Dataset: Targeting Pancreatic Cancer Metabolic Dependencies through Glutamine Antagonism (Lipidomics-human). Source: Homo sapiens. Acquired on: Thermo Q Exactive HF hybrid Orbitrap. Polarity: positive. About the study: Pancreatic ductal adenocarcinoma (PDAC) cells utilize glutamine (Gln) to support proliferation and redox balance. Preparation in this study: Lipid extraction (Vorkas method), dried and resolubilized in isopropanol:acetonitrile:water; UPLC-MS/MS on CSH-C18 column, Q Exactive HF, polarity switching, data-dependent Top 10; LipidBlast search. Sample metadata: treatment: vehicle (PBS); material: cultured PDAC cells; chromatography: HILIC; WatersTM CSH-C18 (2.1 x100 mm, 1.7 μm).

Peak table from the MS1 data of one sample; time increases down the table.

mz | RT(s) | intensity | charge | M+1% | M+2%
77.7489 | 684 | 1.4e5 | - | - | -
226.0497 | 684 | 6.3e4 | - | - | -
477.0688 | 684 | 5.5e4 | - | - | -
88.0223 | 684 | 3.1e4 | - | - | -
293.1450 | 684 | 2.7e4 | - | - | -
124.0414 | 684 | 2.4e4 | - | - | -
177.1124 | 684 | 1.8e4 | - | - | -
75.0318 | 684 | 1.8e4 | - | - | -
77.7718 | 686 | 1.4e5 | - | - | -
346.0376 | 686 | 1.1e5 | - | - | -
373.9996 | 686 | 1.1e5 | - | - | -
76.0222 | 686 | 9.0e4 | - | - | -
290.0802 | 686 | 5.3e4 | - | - | -
170.0618 | 686 | 4.6e4 | - | - | -
386.0677 | 686 | 4.5e4 | - | - | -
112.0397 | 686 | 4.3e4 | - | - | -
358.1635 | 686 | 3.2e4 | - | - | -
165.9826 | 686 | 3.2e4 | - | - | -
177.0329 | 686 | 2.8e4 | - | - | -
77.7941 | 686 | 2.8e4 | - | - | -
116.0022 | 686 | 2.4e4 | - | - | -
333.0713 | 686 | 2.0e4 | - | - | -
139.1230 | 686 | 2.0e4 | - | - | -
121.4797 | 687 | 1.1e5 | - | - | -
252.1076 | 687 | 8.1e4 | - | - | -
245.0590 | 687 | 6.7e4 | - | - | -
653.1212 | 687 | 6.7e4 | - | - | -
347.0500 | 687 | 5.3e4 | - | - | -
272.1716 | 687 | 4.9e4 | - | - | -
541.1602 | 687 | 4.5e4 | - | - | -
121.5112 | 687 | 4.2e4 | - | - | -
492.1067 | 687 | 4.0e4 | - | - | -
147.9839 | 687 | 3.5e4 | - | - | -
146.6869 | 687 | 3.1e4 | - | - | -
129.7261 | 687 | 2.9e4 | - | - | -
181.0443 | 687 | 2.7e4 | - | - | -
114.0553 | 687 | 2.2e4 | - | - | -
125.0383 | 687 | 2.2e4 | - | - | -
428.2749 | 687 | 1.9e4 | - | - | -
212.1505 | 688 | 9.4e4 | - | - | -
637.1559 | 688 | 6.4e4 | 1 | 33 | -
129.6985 | 688 | 5.6e4 | - | - | -
130.4029 | 688 | 5.0e4 | - | - | -
121.4974 | 688 | 4.7e4 | - | - | -
130.9665 | 688 | 3.9e4 | - | - | -
93.4713 | 688 | 3.3e4 | - | - | -
391.9858 | 688 | 3.2e4 | - | - | -
306.8102 | 688 | 3.0e4 | - | - | -
601.6413 | 688 | 2.9e4 | - | - | -
309.3774 | 688 | 2.6e4 | - | - | -
347.2427 | 688 | 2.5e4 | - | - | -
135.1016 | 688 | 1.8e4 | - | - | -
77.7709 | 690 | 1.6e5 | - | - | -
352.0543 | 690 | 1.4e5 | - | - | -
365.1047 | 690 | 1.2e5 | - | - | -
384.1142 | 690 | 1.1e5 | - | - | -
77.7373 | 690 | 9.1e4 | - | - | -
121.4554 | 690 | 8.1e4 | - | - | -
615.1747 | 690 | 7.6e4 | - | - | -
411.0302 | 690 | 6.3e4 | - | - | -
348.0438 | 690 | 5.2e4 | - | - | -
374.0363 | 690 | 4.4e4 | - | - | -
408.0495 | 690 | 4.2e4 | - | - | -
675.1032 | 690 | 4.2e4 | - | - | -
413.0273 | 690 | 3.7e4 | - | - | -
659.1383 | 690 | 3.6e4 | - | - | -
77.7780 | 690 | 3.5e4 | - | - | -
279.1589 | 690 | 2.2e4 | - | - | -
125.2278 | 690 | 2.0e4 | - | - | -
80.0502 | 691 | 1.2e5 | - | - | -
77.7825 | 691 | 9.7e4 | - | - | -
291.0641 | 691 | 7.6e4 | - | - | -
100.0221 | 691 | 7.2e4 | - | - | -
102.0366 | 691 | 5.3e4 | - | - | -
77.7253 | 691 | 4.1e4 | - | - | -
103.0871 | 691 | 3.4e4 | - | - | -
144.0114 | 691 | 3.0e4 | - | - | -
77.7151 | 691 | 2.6e4 | - | - | -
609.0356 | 691 | 2.5e4 | - | - | -
121.4122 | 691 | 2.4e4 | - | - | -
677.0868 | 691 | 2.2e4 | - | - | -
493.0903 | 692 | 1.5e5 | - | - | -
117.0662 | 692 | 1.4e5 | - | - | -
162.0220 | 692 | 1.3e5 | - | - | -
311.0897 | 692 | 1.2e5 | - | - | -
77.7479 | 692 | 1.2e5 | - | - | -
486.0016 | 692 | 9.5e4 | - | - | -
519.1783 | 692 | 7.9e4 | - | - | -
226.0377 | 692 | 7.3e4 | - | - | -
142.0322 | 692 | 7.0e4 | - | - | -
244.1655 | 692 | 6.6e4 | - | - | -
147.6333 | 692 | 6.4e4 | - | - | -
355.0419 | 692 | 5.8e4 | - | - | -
148.4895 | 692 | 5.2e4 | - | - | -
76.0214 | 692 | 4.2e4 | - | - | -
252.9972 | 692 | 4.0e4 | - | - | -
116.0168 | 692 | 3.8e4 | - | - | -
135.0604 | 692 | 3.7e4 | - | - | -
121.4719 | 692 | 3.5e4 | - | - | -
194.1176 | 692 | 3.3e4 | - | - | -
125.0763 | 692 | 3.3e4 | - | - | -
373.0030 | 692 | 3.1e4 | - | - | -
180.0518 | 692 | 2.9e4 | - | - | -
77.8051 | 692 | 2.8e4 | - | - | -
121.4703 | 692 | 2.6e4 | - | - | -
77.7665 | 692 | 2.6e4 | - | - | -
344.2276 | 692 | 2.6e4 | - | - | -
121.5664 | 692 | 2.4e4 | - | - | -
724.8104 | 692 | 2.0e4 | - | - | -
192.0243 | 693 | 1.6e5 | - | - | -
212.1520 | 693 | 9.0e4 | - | - | -
79.0424 | 693 | 8.9e4 | - | - | -
212.0408 | 693 | 8.7e4 | - | - | -
85.0421 | 693 | 6.8e4 | - | - | -
235.6339 | 693 | 6.8e4 | - | - | -
153.0710 | 693 | 6.1e4 | - | - | -
198.1236 | 693 | 5.0e4 | - | - | -
154.1086 | 693 | 4.9e4 | - | - | -
515.0729 | 693 | 4.6e4 | - | - | -
485.8293 | 693 | 4.5e4 | - | - | -
77.7600 | 693 | 4.1e4 | - | - | -
339.0738 | 693 | 2.5e4 | - | - | -
521.0527 | 693 | 2.4e4 | - | - | -
93.0409 | 693 | 2.3e4 | - | - | -
317.0828 | 693 | 1.8e4 | - | - | -
107.0658 | 695 | 1.7e5 | - | - | -
131.0340 | 695 | 1.3e5 | - | - | -
121.4999 | 695 | 1.2e5 | - | - | -
77.7709 | 695 | 1.1e5 | - | - | -
306.0753 | 695 | 6.7e4 | - | - | -
517.0572 | 695 | 6.5e4 | 1 | 39 | 75
480.1129 | 695 | 5.5e4 | - | - | -
149.0962 | 695 | 4.6e4 | - | - | -
345.0837 | 695 | 4.1e4 | - | - | -
121.4338 | 695 | 4.1e4 | - | - | -
121.5326 | 695 | 4.0e4 | - | - | -
194.0484 | 695 | 3.8e4 | - | - | -
246.1809 | 695 | 3.6e4 | - | - | -
121.5096 | 695 | 3.5e4 | - | - | -
166.0865 | 695 | 2.8e4 | - | - | -
216.0016 | 695 | 2.5e4 | - | - | -
86.9649 | 695 | 2.3e4 | - | - | -
109.1016 | 695 | 2.2e4 | - | - | -
219.0974 | 695 | 1.8e4 | - | - | -
77.7714 | 696 | 1.6e5 | - | - | -
77.7827 | 696 | 1.1e5 | - | - | -
77.7373 | 696 | 1.0e5 | - | - | -
121.5440 | 696 | 8.0e4 | - | - | -
486.1792 | 696 | 5.1e4 | - | - | -
268.0603 | 696 | 5.1e4 | - | - | -
280.1025 | 696 | 4.0e4 | - | - | -
357.0270 | 696 | 3.8e4 | - | - | -
77.7613 | 696 | 3.7e4 | - | - | -
198.0552 | 696 | 3.2e4 | - | - | -
241.1544 | 696 | 2.9e4 | - | - | -
121.5061 | 696 | 2.8e4 | - | - | -
148.4557 | 696 | 2.6e4 | - | - | -
381.0788 | 696 | 2.2e4 | - | - | -
77.7488 | 698 | 1.6e5 | - | - | -
98.9846 | 698 | 1.5e5 | - | - | -
77.7828 | 698 | 1.2e5 | - | - | -
212.0387 | 698 | 1.0e5 | - | - | -
99.0558 | 698 | 6.8e4 | - | - | -
102.0370 | 698 | 5.3e4 | - | - | -
176.0130 | 698 | 5.0e4 | - | - | -
148.0399 | 698 | 5.0e4 | - | - | -
77.7264 | 698 | 4.9e4 | - | - | -
90.0402 | 698 | 4.7e4 | - | - | -
186.0072 | 698 | 4.7e4 | - | - | -
148.1255 | 698 | 4.4e4 | - | - | -
77.7769 | 698 | 4.1e4 | - | - | -
121.5333 | 698 | 3.9e4 | - | - | -
148.0819 | 698 | 3.7e4 | - | - | -
121.4734 | 698 | 3.5e4 | - | - | -
158.0089 | 698 | 2.7e4 | - | - | -
121.4671 | 698 | 2.5e4 | - | - | -
121.5890 | 698 | 2.1e4 | - | - | -
215.9487 | 698 | 2.1e4 | - | - | -
121.4505 | 698 | 2.0e4 | - | - | -
121.4941 | 698 | 2.0e4 | - | - | -
383.2173 | 698 | 2.0e4 | - | - | -
121.4560 | 699 | 8.7e4 | - | - | -
361.0551 | 699 | 8.3e4 | - | - | -
340.0275 | 699 | 8.0e4 | - | - | -
77.7379 | 699 | 7.9e4 | - | - | -
177.0331 | 699 | 6.2e4 | - | - | -
251.0003 | 699 | 5.7e4 | - | - | -
521.0859 | 699 | 5.5e4 | - | - | -
439.1414 | 699 | 4.6e4 | - | - | -
184.1634 | 699 | 4.5e4 | - | - | -
184.1101 | 699 | 3.5e4 | - | - | -
329.0048 | 699 | 3.3e4 | - | - | -
147.6669 | 699 | 3.2e4 | - | - | -
186.0163 | 699 | 2.2e4 | - | - | -
121.4789 | 701 | 1.7e5 | - | - | -
77.7499 | 701 | 1.5e5 | - | - | -
121.5013 | 701 | 1.2e5 | - | - | -
87.0559 | 701 | 1.0e5 | - | - | -
77.7836 | 701 | 9.7e4 | - | - | -
121.4569 | 701 | 8.8e4 | - | - | -
